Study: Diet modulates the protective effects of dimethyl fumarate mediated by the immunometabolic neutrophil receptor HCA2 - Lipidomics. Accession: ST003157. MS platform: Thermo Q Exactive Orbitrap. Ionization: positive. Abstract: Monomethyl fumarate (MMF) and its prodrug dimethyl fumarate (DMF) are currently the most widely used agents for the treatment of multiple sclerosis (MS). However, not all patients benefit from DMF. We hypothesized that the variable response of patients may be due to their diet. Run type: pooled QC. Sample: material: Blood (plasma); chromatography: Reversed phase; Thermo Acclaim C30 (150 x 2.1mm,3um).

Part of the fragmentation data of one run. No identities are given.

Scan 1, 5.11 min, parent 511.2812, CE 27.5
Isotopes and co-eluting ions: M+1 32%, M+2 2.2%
-----
1. 91.9489: 0.45
2. 91.9542: 0.31
3. 107.9172: 0.17
4. 116.0731: 0.19
5. 142.9387: 1.00
6. 151.9756: 0.21
7. 155.9429: 0.20
8. 198.2132: 0.18
9. 258.1728: 0.19
10. 295.0213: 0.19
11. 319.6780: 0.19
12. 413.9601: 0.26
13. 443.9502: 0.21
-----

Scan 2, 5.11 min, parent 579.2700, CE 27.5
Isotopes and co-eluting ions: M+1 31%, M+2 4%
-----
1. 68.9219: 0.10
2. 83.0988: 0.12
3. 91.9489: 0.23
4. 91.9544: 0.23
5. 142.9389: 0.37
6. 164.9206: 1.00
7. 184.0734: 0.15
8. 504.0198: 0.14
-----

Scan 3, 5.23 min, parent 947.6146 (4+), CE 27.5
-----
1. 309.2788: 1.00
2. 309.3064: 0.11
3. 310.2820: 0.27
4. 379.4031: 0.12
5. 414.3157: 0.12
6. 508.3051: 0.15
7. 508.3755: 0.16
8. 543.2978: 0.13
9. 922.5640: 0.16
10. 1156.6467: 0.20
11. 3411.7371: 0.23
-----

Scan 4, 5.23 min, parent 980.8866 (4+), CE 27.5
-----
1. 306.4924: 0.11
2. 309.2798: 1.00
3. 310.2838: 0.26
4. 589.9698: 0.16
5. 618.4885: 0.15
6. 1088.1337: 0.14
7. 1536.9990: 0.19
8. 1591.9558: 0.20
9. 1823.6918: 0.16
10. 1880.1041: 0.20
11. 2275.9368: 0.17
12. 2774.5479: 0.18
-----

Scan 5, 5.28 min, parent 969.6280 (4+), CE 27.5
-----
1. 309.2797: 1.00
2. 310.2842: 0.23
3. 391.2267: 0.10
4. 395.5305: 0.11
5. 570.1690: 0.13
6. 682.5028: 0.14
7. 1933.6980: 0.19
8. 2233.8889: 0.16
9. 3818.0254: 0.17
-----

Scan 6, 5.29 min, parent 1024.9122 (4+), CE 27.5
-----
1. 309.2799: 1.00
2. 345.9384: 0.16
3. 452.5934: 0.16
4. 475.4428: 0.19
5. 508.4832: 0.25
6. 525.0881: 0.20
7. 573.3353: 0.18
8. 949.2657: 0.25
9. 988.2908: 0.20
10. 1145.7102: 0.22
11. 3709.6555: 0.27
12. 3836.7102: 0.26
-----

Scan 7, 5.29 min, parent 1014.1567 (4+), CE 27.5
-----
1. 283.1771: 0.12
2. 285.1658: 0.14
3. 296.1981: 0.13
4. 309.2791: 1.00
5. 310.2822: 0.31
6. 408.6085: 0.15
7. 516.3835: 0.15
8. 1593.0264: 0.20
-----

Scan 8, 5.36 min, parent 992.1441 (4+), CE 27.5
-----
1. 306.5528: 0.11
2. 309.2800: 1.00
3. 310.2836: 0.19
4. 503.3073: 0.10
5. 812.5908: 0.11
6. 906.2958: 0.12
7. 1240.2062: 0.11
8. 1482.6547: 0.12
9. 1682.3715: 0.11
10. 3605.2302: 0.15
11. 3766.3394: 0.17
-----

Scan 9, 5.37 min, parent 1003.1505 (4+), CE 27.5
-----
1. 288.1446: 0.10
2. 309.2799: 1.00
3. 310.2819: 0.21
4. 345.5654: 0.10
5. 403.9881: 0.11
6. 441.3625: 0.11
7. 1288.7098: 0.16
8. 1591.0371: 0.16
-----

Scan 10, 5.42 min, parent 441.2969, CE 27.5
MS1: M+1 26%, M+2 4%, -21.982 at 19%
-----
1. 91.9492: 0.63
2. 272.2167: 0.20
3. 315.1580: 0.23
4. 441.2917: 1.00
-----

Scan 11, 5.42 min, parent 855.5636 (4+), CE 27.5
-----
1. 309.2795: 1.00
2. 310.2818: 0.19
3. 508.2946: 0.11
4. 651.2899: 0.08
5. 843.6698: 0.10
6. 1003.3405: 0.10
7. 1593.3174: 0.11
-----

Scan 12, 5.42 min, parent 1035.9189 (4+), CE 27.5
-----
1. 309.2800: 1.00
2. 310.2846: 0.15
3. 359.9221: 0.14
4. 738.0208: 0.18
5. 1012.5070: 0.19
6. 1246.9445: 0.22
7. 3804.7019: 0.30
-----

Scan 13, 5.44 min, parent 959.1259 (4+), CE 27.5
-----
1. 283.1756: 0.07
2. 309.2791: 1.00
3. 310.2831: 0.18
4. 351.0787: 0.07
5. 459.2811: 0.08
6. 573.2876: 0.10
7. 1380.5718: 0.08
8. 1852.8600: 0.09
9. 2746.1040: 0.11
10. 2835.2161: 0.10
11. 2836.1985: 0.11
-----

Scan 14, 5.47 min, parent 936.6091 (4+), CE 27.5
-----
1. 309.2795: 1.00
2. 310.2838: 0.27
3. 478.2981: 0.11
4. 674.6862: 0.13
-----

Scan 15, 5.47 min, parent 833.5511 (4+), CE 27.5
-----
1. 258.7636: 0.08
2. 265.6636: 0.11
3. 309.2793: 1.00
4. 310.2822: 0.22
5. 314.5210: 0.11
6. 424.9140: 0.10
7. 461.9118: 0.10
8. 547.3623: 0.10
9. 1066.1316: 0.13
10. 1265.8386: 0.13
11. 2683.2673: 0.16
-----

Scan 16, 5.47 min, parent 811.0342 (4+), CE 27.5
-----
1. 253.6991: 0.14
2. 301.7430: 0.15
3. 309.2806: 1.00
4. 310.2845: 0.20
5. 367.1084: 0.16
6. 506.2159: 0.18
7. 2212.2432: 0.24
-----

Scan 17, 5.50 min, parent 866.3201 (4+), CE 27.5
-----
1. 277.2966: 0.09
2. 309.2791: 1.00
3. 310.2842: 0.19
4. 382.5594: 0.09
5. 417.8519: 0.09
6. 474.3858: 0.11
7. 619.6177: 0.11
8. 1251.6483: 0.12
9. 1588.3433: 0.16
10. 2638.4172: 0.13
-----

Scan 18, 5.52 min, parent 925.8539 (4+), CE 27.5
-----
1. 305.4729: 0.09
2. 309.2786: 1.00
3. 310.2822: 0.11
4. 337.2743: 0.15
5. 365.5776: 0.08
6. 653.9094: 0.10
7. 772.6671: 0.09
8. 1107.3163: 0.12
9. 1122.6007: 0.09
10. 1706.5736: 0.10
11. 2160.9473: 0.11
12. 3399.6436: 0.11
-----

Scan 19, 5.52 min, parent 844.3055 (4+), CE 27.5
-----
1. 235.2626: 0.08
2. 255.7815: 0.09
3. 284.2732: 0.07
4. 309.2794: 1.00
5. 310.2842: 0.21
6. 419.2297: 0.10
7. 498.0411: 0.10
8. 517.3605: 0.10
9. 566.9826: 0.09
10. 773.2791: 0.10
11. 2219.2380: 0.13
12. 2400.1794: 0.14
13. 2604.4785: 0.14
-----

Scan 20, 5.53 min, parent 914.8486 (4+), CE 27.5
-----
1. 309.2791: 1.00
2. 310.2825: 0.19
3. 356.2818: 0.10
4. 459.2777: 0.09
5. 523.0228: 0.09
6. 529.5767: 0.12
7. 1095.6241: 0.12
8. 1408.7277: 0.12
9. 1423.0128: 0.12
10. 1661.0215: 0.13
11. 2456.8772: 0.13
-----

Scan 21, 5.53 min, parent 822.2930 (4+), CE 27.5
-----
1. 309.2796: 1.00
2. 637.7086: 0.11
3. 652.5350: 0.12
4. 804.5626: 0.11
5. 912.8918: 0.11
6. 2030.2778: 0.13
7. 2349.8789: 0.14
-----

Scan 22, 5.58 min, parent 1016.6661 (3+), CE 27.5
-----
1. 249.3510: 0.17
2. 307.2636: 0.29
3. 309.2790: 1.00
4. 431.3322: 0.28
5. 454.7903: 0.27
6. 456.1793: 0.23
-----

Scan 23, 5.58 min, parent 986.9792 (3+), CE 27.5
-----
1. 234.1088: 0.16
2. 253.4359: 0.17
3. 307.2645: 0.30
4. 309.2789: 1.00
5. 328.3068: 0.16
6. 358.2885: 0.22
7. 376.7230: 0.21
8. 1011.6112: 0.26
9. 1011.8311: 0.23
10. 1096.4224: 0.26
11. 1334.5975: 0.24
12. 1413.2206: 0.26
13. 1622.3142: 0.28
-----

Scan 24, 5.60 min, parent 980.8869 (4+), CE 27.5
-----
1. 309.2789: 1.00
2. 310.2796: 0.15
3. 371.2323: 0.10
4. 456.6952: 0.10
5. 690.6288: 0.12
6. 824.8420: 0.12
7. 1147.8248: 0.13
8. 1234.6377: 0.12
9. 1378.1993: 0.14
10. 1597.9849: 0.17
-----

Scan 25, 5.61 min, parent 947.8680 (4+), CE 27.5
-----
1. 309.2791: 1.00
2. 310.2823: 0.10
3. 525.9296: 0.09
4. 882.0547: 0.10
5. 920.4473: 0.10
6. 2045.6965: 0.11
7. 2743.4404: 0.12
8. 2945.1189: 0.12
-----

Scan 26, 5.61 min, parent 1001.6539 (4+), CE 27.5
-----
1. 307.2640: 0.19
2. 309.2789: 1.00
3. 310.2845: 0.17
4. 453.9225: 0.15
5. 612.3323: 0.16
6. 2205.4375: 0.23
7. 3052.4783: 0.26
8. 3646.4182: 0.24
-----

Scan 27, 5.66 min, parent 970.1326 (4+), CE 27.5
-----
1. 309.2799: 1.00
2. 310.2834: 0.24
3. 392.8445: 0.09
4. 401.4474: 0.10
5. 420.4606: 0.11
6. 625.2566: 0.12
7. 1430.8572: 0.13
8. 1522.1824: 0.13
9. 3151.3188: 0.17
-----

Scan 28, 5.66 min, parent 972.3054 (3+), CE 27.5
-----
1. 213.4138: 0.17
2. 263.9989: 0.20
3. 307.2646: 0.48
4. 309.2794: 1.00
5. 379.7388: 0.23
6. 585.1443: 0.23
7. 596.4034: 0.26
8. 749.3262: 0.31
9. 843.9250: 0.26
10. 1022.8249: 0.26
11. 1491.4470: 0.29
12. 1646.4076: 0.33
-----

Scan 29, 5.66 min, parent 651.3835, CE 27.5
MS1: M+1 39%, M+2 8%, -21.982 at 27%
-----
1. 55.9038: 0.05
2. 62.9820: 0.05
3. 89.0428: 0.07
4. 91.9532: 0.21
5. 184.0736: 0.10
6. 188.0637: 0.06
7. 480.7173: 0.07
8. 508.2959: 0.07
9. 635.5985: 0.06
10. 639.9791: 0.07
11. 651.3849: 1.00
-----

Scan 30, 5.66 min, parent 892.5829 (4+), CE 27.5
-----
1. 250.0706: 0.11
2. 303.1291: 0.10
3. 309.2786: 1.00
4. 310.2821: 0.17
5. 322.2127: 0.12
6. 360.4203: 0.11
7. 515.6058: 0.14
8. 947.4387: 0.16
9. 1074.9866: 0.15
-----

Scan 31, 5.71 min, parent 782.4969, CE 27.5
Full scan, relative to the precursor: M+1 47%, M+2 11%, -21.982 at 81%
-----
1. 71.0997: 0.02
2. 82.0142: 0.02
3. 86.9441: 0.05
4. 89.0600: 0.03
5. 91.9496: 0.06
6. 91.9549: 0.03
7. 184.0739: 0.19
8. 407.0331: 0.03
9. 517.9512: 0.03
10. 632.1274: 0.03
11. 752.3170: 0.03
12. 782.4998: 1.00
-----

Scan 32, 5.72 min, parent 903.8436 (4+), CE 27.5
-----
1. 309.2794: 1.00
2. 310.2825: 0.18
3. 769.3357: 0.12
4. 1404.2385: 0.14
5. 2311.5935: 0.14
-----

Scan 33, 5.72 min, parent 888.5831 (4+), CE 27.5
-----
1. 267.1639: 0.08
2. 273.8742: 0.09
3. 284.9078: 0.08
4. 309.2798: 1.00
5. 309.9257: 0.10
6. 310.2851: 0.15
7. 399.2440: 0.10
8. 623.7898: 0.11
9. 816.3162: 0.12
10. 892.5867: 0.12
11. 1095.1691: 0.13
12. 1406.3820: 0.12
13. 1844.7266: 0.13
14. 2489.1628: 0.12
15. 2721.1235: 0.13
16. 3283.1050: 0.15
-----

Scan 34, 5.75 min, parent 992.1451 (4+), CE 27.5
-----
1. 309.2778: 1.00
2. 348.3169: 0.18
3. 415.2591: 0.20
4. 455.3250: 0.24
-----

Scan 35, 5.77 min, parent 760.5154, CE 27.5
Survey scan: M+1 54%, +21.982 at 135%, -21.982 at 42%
-----
1. 148.0042: 1.00
2. 184.0738: 0.06
3. 395.2569: 0.05
4. 502.2611: 0.19
-----

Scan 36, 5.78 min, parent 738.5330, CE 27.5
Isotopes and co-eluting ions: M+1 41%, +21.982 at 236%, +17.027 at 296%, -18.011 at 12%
-----
1. 57.0845: 0.20
2. 79.9454: 0.22
3. 89.0598: 0.25
4. 91.9521: 1.00
5. 178.0008: 0.24
6. 481.8881: 0.27
7. 487.4322: 0.49
8. 527.4682: 0.29
9. 645.7505: 0.28
10. 674.4547: 0.26
-----

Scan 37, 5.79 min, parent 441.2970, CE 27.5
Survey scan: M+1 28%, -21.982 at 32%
-----
1. 85.0035: 0.09
2. 91.9522: 0.38
3. 320.1702: 0.11
4. 385.3986: 0.10
5. 409.6594: 0.10
6. 441.2983: 1.00
-----

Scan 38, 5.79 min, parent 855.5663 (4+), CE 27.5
-----
1. 309.2792: 1.00
2. 310.2832: 0.19
3. 328.2043: 0.05
4. 1109.4921: 0.08
5. 1388.0420: 0.07
6. 1431.8081: 0.09
7. 1545.1565: 0.08
8. 1627.9554: 0.07
-----

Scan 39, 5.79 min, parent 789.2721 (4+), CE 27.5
-----
1. 276.1090: 0.09
2. 297.1753: 0.09
3. 309.2795: 1.00
4. 310.2829: 0.17
5. 496.7767: 0.09
6. 589.5457: 0.09
7. 722.6243: 0.12
8. 808.7512: 0.13
9. 1136.5370: 0.12
10. 1568.0334: 0.13
11. 2032.9543: 0.12
12. 2125.2019: 0.15
-----

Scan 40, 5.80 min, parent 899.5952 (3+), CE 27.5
-----
1. 215.9021: 0.06
2. 309.2796: 1.00
3. 310.2819: 0.20
4. 332.5537: 0.08
5. 399.2478: 0.09
6. 463.2565: 0.08
7. 1090.1127: 0.09
8. 1457.3943: 0.11
-----

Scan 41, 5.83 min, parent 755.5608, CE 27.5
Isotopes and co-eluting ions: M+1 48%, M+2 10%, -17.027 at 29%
-----
1. 68.9130: 0.17
2. 89.0602: 0.30
3. 91.9507: 1.00
4. 224.2055: 0.23
5. 309.2806: 0.21
6. 443.4197: 0.19
7. 561.9048: 0.20
8. 716.9006: 0.20
-----

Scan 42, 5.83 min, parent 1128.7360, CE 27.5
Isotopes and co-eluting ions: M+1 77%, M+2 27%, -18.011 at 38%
-----
1. 91.9505: 1.00
2. 111.1530: 0.21
3. 193.1897: 0.32
4. 461.2172: 0.49
5. 609.2719: 0.96
6. 665.3326: 0.47
7. 757.4517: 0.32
-----

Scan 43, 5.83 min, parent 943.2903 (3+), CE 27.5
-----
1. 244.6204: 0.07
2. 309.2791: 1.00
3. 310.2835: 0.13
4. 414.9090: 0.09
5. 508.2173: 0.15
6. 602.4905: 0.10
7. 670.3400: 0.12
8. 1202.4847: 0.13
9. 1543.9392: 0.13
10. 1633.5358: 0.15
11. 1865.6158: 0.14
12. 2620.0588: 0.13
-----

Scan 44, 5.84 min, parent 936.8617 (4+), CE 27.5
-----
1. 309.2800: 1.00
2. 310.2827: 0.19
3. 1029.5250: 0.14
4. 1053.6919: 0.16
5. 2298.6716: 0.17
-----

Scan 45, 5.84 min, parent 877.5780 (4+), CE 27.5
-----
1. 277.0792: 0.12
2. 278.6214: 0.10
3. 285.8680: 0.13
4. 309.2796: 1.00
5. 310.2842: 0.21
6. 345.1284: 0.11
7. 399.4942: 0.11
8. 465.1440: 0.14
9. 2441.0928: 0.16
10. 2554.5376: 0.21
11. 2725.7261: 0.19
12. 2893.8027: 0.19
-----

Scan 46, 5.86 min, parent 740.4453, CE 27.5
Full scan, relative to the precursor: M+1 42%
-----
1. 84.0225: 0.13
2. 86.0969: 0.22
3. 91.9482: 0.28
4. 91.9541: 0.43
5. 97.0389: 0.15
6. 146.9822: 1.00
7. 246.0523: 0.16
8. 256.1818: 0.17
9. 355.2277: 0.17
10. 467.4081: 0.25
11. 489.3914: 0.52
12. 613.3867: 0.32
13. 672.4550: 0.33
-----

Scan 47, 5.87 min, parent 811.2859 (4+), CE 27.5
-----
1. 226.2627: 0.06
2. 309.2792: 1.00
3. 310.2829: 0.13
4. 413.0302: 0.06
5. 416.4765: 0.07
6. 734.3294: 0.07
7. 768.5428: 0.07
8. 1800.3705: 0.09
9. 1831.1124: 0.10
10. 3125.2202: 0.09
-----

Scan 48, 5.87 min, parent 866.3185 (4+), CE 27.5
-----
1. 309.2794: 1.00
2. 310.2824: 0.13
3. 351.2576: 0.12
4. 363.8267: 0.09
5. 540.0997: 0.12
6. 622.0850: 0.13
7. 750.6921: 0.12
8. 1240.3539: 0.16
9. 2608.1626: 0.18
-----

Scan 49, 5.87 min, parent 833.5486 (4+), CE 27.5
-----
1. 258.4851: 0.08
2. 281.7675: 0.09
3. 309.2789: 1.00
4. 310.2834: 0.25
5. 325.9043: 0.09
6. 331.7010: 0.08
7. 476.0663: 0.10
8. 487.4682: 0.10
9. 499.1602: 0.09
10. 503.6440: 0.11
11. 1331.4054: 0.14
12. 2183.9895: 0.14
13. 2932.2954: 0.14
-----

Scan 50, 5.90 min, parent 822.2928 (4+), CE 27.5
-----
1. 225.8888: 0.06
2. 272.4054: 0.05
3. 300.2655: 0.07
4. 309.2791: 1.00
5. 310.2845: 0.20
6. 444.5129: 0.07
7. 514.7614: 0.11
8. 676.3734: 0.08
9. 810.3429: 0.08
10. 1076.3579: 0.08
11. 1112.4186: 0.09
12. 1142.3417: 0.08
13. 1353.3359: 0.09
14. 1602.9987: 0.10
15. 2152.5894: 0.09
16. 2690.1570: 0.10
17. 2705.3188: 0.10
-----

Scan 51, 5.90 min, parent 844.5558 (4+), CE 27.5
-----
1. 248.7736: 0.06
2. 309.2790: 1.00
3. 310.2831: 0.24
4. 325.3982: 0.06
5. 528.3415: 0.08
6. 664.1239: 0.08
7. 785.4794: 0.12
8. 1677.5632: 0.13
-----

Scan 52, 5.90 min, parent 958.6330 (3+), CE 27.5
-----
1. 205.7234: 0.05
2. 215.0224: 0.05
3. 224.9903: 0.06
4. 249.2704: 0.06
5. 309.2794: 1.00
6. 310.2831: 0.17
7. 375.2632: 0.09
8. 405.9659: 0.07
9. 767.3180: 0.08
10. 2011.2717: 0.11
-----

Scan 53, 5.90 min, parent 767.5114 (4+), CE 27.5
-----
1. 244.6818: 0.08
2. 305.2333: 0.08
3. 309.2786: 1.00
4. 310.2826: 0.15
5. 451.5078: 0.10
6. 486.3082: 0.10
7. 935.7480: 0.14
8. 957.0441: 0.11
9. 2391.7461: 0.13
10. 2668.4973: 0.13
-----

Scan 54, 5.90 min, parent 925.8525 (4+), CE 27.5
-----
1. 309.2800: 1.00
2. 683.2025: 0.20
3. 1310.4188: 0.21
4. 1475.8245: 0.24
5. 1918.8922: 0.25
-----

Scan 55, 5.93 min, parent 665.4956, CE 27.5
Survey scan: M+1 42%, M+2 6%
-----
1. 53.0393: 0.05
2. 85.9487: 0.05
3. 91.9515: 0.38
4. 191.9618: 0.06
5. 211.0877: 0.07
6. 355.4251: 0.07
7. 409.2537: 0.11
8. 424.8324: 0.07
9. 665.4963: 1.00
-----

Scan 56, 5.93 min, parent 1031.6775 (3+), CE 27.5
-----
1. 223.0312: 0.08
2. 309.2794: 1.00
3. 310.2849: 0.13
4. 405.8167: 0.08
5. 443.6256: 0.08
6. 523.3095: 0.08
7. 711.4872: 0.12
8. 1242.6610: 0.10
9. 2310.0593: 0.12
-----

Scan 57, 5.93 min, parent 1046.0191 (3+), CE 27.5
-----
1. 285.1529: 0.07
2. 309.2791: 1.00
3. 310.2826: 0.22
4. 385.0529: 0.10
5. 1267.0265: 0.12
6. 1290.8967: 0.13
7. 1526.8240: 0.13
8. 2333.5637: 0.14
-----

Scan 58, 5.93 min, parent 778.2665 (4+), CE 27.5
-----
1. 309.2797: 1.00
2. 310.2825: 0.18
3. 549.4711: 0.11
4. 971.4601: 0.14
5. 1463.4406: 0.13
-----

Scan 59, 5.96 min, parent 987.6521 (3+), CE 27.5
-----
1. 212.3292: 0.06
2. 282.1360: 0.06
3. 309.2794: 1.00
4. 310.2826: 0.09
5. 670.9393: 0.08
6. 863.4131: 0.10
7. 894.4610: 0.09
8. 944.2323: 0.08
9. 1079.0968: 0.09
10. 1305.6182: 0.10
11. 1353.4359: 0.10
12. 1353.7714: 0.10
13. 1372.8313: 0.10
14. 1729.6335: 0.10
15. 2619.2734: 0.11
-----

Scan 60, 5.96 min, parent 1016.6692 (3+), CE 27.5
-----
1. 210.1544: 0.05
2. 247.9310: 0.05
3. 260.2116: 0.05
4. 270.4927: 0.05
5. 280.0665: 0.05
6. 309.2797: 1.00
7. 310.2844: 0.21
-----
